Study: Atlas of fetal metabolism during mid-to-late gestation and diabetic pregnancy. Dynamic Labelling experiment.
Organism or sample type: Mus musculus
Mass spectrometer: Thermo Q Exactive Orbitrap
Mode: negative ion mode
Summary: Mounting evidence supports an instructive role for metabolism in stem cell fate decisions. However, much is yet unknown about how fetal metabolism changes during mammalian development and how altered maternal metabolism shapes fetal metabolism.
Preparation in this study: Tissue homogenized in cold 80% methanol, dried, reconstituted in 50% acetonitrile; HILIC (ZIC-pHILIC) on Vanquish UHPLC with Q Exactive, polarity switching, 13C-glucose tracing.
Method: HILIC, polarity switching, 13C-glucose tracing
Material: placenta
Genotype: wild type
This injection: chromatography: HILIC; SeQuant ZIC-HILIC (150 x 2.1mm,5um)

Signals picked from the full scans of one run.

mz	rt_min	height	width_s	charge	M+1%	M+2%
354.8767	18.33	8.5e4	495	-	-	-
153.0653	18.33	4.1e4	36	-	-	-
397.8361	18.44	1.1e4	233	-	-	-
168.0763	18.44	8.3e3	36	-	-	-
356.8645	18.50	1.2e4	338	-	-	-
218.0669	18.50	1.0e4	63	-	-	-
209.0894	18.50	9.5e3	82	-	-	-
377.8400	18.55	1.0e4	46	-	-	-
105.0541	18.55	9.0e3	339	-	-	-
163.0498	18.61	1.0e4	46	-	-	-
224.0816	18.61	8.0e3	43	-	-	-
103.0385	18.66	1.0e4	149	-	-	-
111.9359	18.66	9.5e3	39	-	-	-
134.8930	18.71	1.3e4	62	-	-	-
210.0772	18.71	1.0e4	26	-	-	-
128.0701	18.71	8.9e3	52	-	-	-
295.9096	18.71	8.9e3	33	-	-	-
94.9822	18.77	1.6e4	46	-	-	-
385.8590	18.77	1.1e4	292	-	-	-
377.8579	18.82	1.6e4	512	-	-	-
125.0592	18.82	1.0e4	132	-	-	-
354.9197	18.82	9.9e3	122	-	-	-
116.0701	18.82	9.0e3	62	-	-	-
109.0279	18.82	8.7e3	39	-	-	-
72.9916	18.82	8.2e3	13	-	-	-
366.8492	18.93	1.2e4	20	-	-	-
126.0657	18.93	8.4e3	75	-	-	-
321.0099	18.93	8.2e3	39	-	-	-
71.0123	18.99	7.2e3	23	-	-	-
370.8502	19.04	1.5e4	446	-	-	-
200.0924	19.04	8.4e3	92	-	-	-
208.9331	19.10	2.2e4	88	-	-	-
146.9858	19.10	1.0e4	36	-	-	-
300.9154	19.15	1.5e4	314	-	-	-
210.9301	19.15	8.6e3	39	-	-	-
118.0074	19.21	1.5e5	458	-	-	-
315.8838	19.21	3.8e4	452	-	-	-
240.9485	19.21	1.1e4	275	-	-	-
234.9558	19.21	1.0e4	95	-	-	-
163.0497	19.21	1.0e4	13	-	-	-
416.8305	19.26	9.6e3	20	-	-	-
366.8493	19.32	1.3e4	78	-	-	-
76.9865	19.32	1.0e4	36	-	-	-
255.9174	19.37	2.8e4	452	-	-	-
337.8657	19.42	2.1e4	475	-	-	-
652.7578	19.42	1.4e4	227	-	-	-
292.8737	19.42	9.3e3	30	-	-	-
103.0385	19.48	9.2e3	39	-	-	-
332.8950	19.53	3.7e4	449	-	-	-
358.8465	19.53	8.5e3	13	-	-	-
316.8811	19.59	2.3e4	415	-	-	-
141.0541	19.59	1.1e4	82	-	-	-
99.0549	19.59	9.8e3	43	-	-	-
169.0603	19.59	9.4e3	66	-	-	-
156.9472	19.59	9.3e3	20	-	-	-
436.8672	19.64	1.1e4	108	-	-	-
182.9871	19.64	9.2e3	39	-	-	-
158.9424	19.64	8.2e3	16	-	-	-
109.0279	19.70	1.1e4	33	-	-	-
547.9526	19.75	1.9e4	405	-	-	-
158.0707	19.75	8.2e3	30	-	-	-
567.8378	19.75	7.8e3	36	-	-	-
161.0816	19.81	1.0e4	98	-	-	-
173.9683	19.86	2.0e4	355	-	-	-
470.8508	19.86	1.7e4	318	-	-	-
237.8698	19.92	1.2e4	227	-	-	-
124.9898	19.92	9.8e3	56	-	-	-
251.9459	19.97	3.7e4	388	-	-	-
352.8814	19.97	2.6e4	305	-	-	-
183.0658	19.97	1.4e4	394	-	-	-
94.9946	19.97	1.2e4	29	-	-	-
454.8358	19.97	9.7e3	39	-	-	-
507.9602	20.02	1.5e4	332	-	-	-
156.9471	20.02	1.1e4	59	-	-	-
137.0227	20.02	9.2e3	33	-	-	-
191.0182	20.08	1.4e5	131	1	12	8
232.9357	20.08	1.1e5	405	-	-	-
510.8734	20.08	1.2e4	247	-	-	-
292.9151	20.13	4.9e4	302	-	-	-
448.8688	20.13	3.5e4	299	-	-	-
370.8917	20.13	3.3e4	266	-	-	-
156.9549	20.13	1.4e4	203	-	-	-
174.9655	20.13	1.4e4	362	-	-	-
147.0291	20.13	1.3e4	39	-	-	-
525.9706	20.13	1.3e4	358	-	-	-
274.8909	20.13	1.1e4	105	-	-	-
146.9858	20.13	1.0e4	33	-	-	-
350.8588	20.13	1.0e4	39	-	-	-
270.8923	20.19	1.8e4	345	-	-	-
334.8838	20.19	1.5e4	303	-	-	-
214.9375	20.19	1.2e4	177	-	-	-
220.9473	20.19	1.1e4	280	-	-	-
226.1072	20.19	9.6e3	23	-	-	-
484.8771	20.24	3.5e4	88	1	27	-
354.9016	20.24	1.7e4	329	-	-	-
432.8964	20.24	1.4e4	403	-	-	-
234.8708	20.24	1.1e4	131	-	-	-
88.9865	20.24	1.0e4	49	-	-	-
392.8615	20.30	6.4e4	449	1	22	-
330.8580	20.30	1.8e4	329	-	-	-
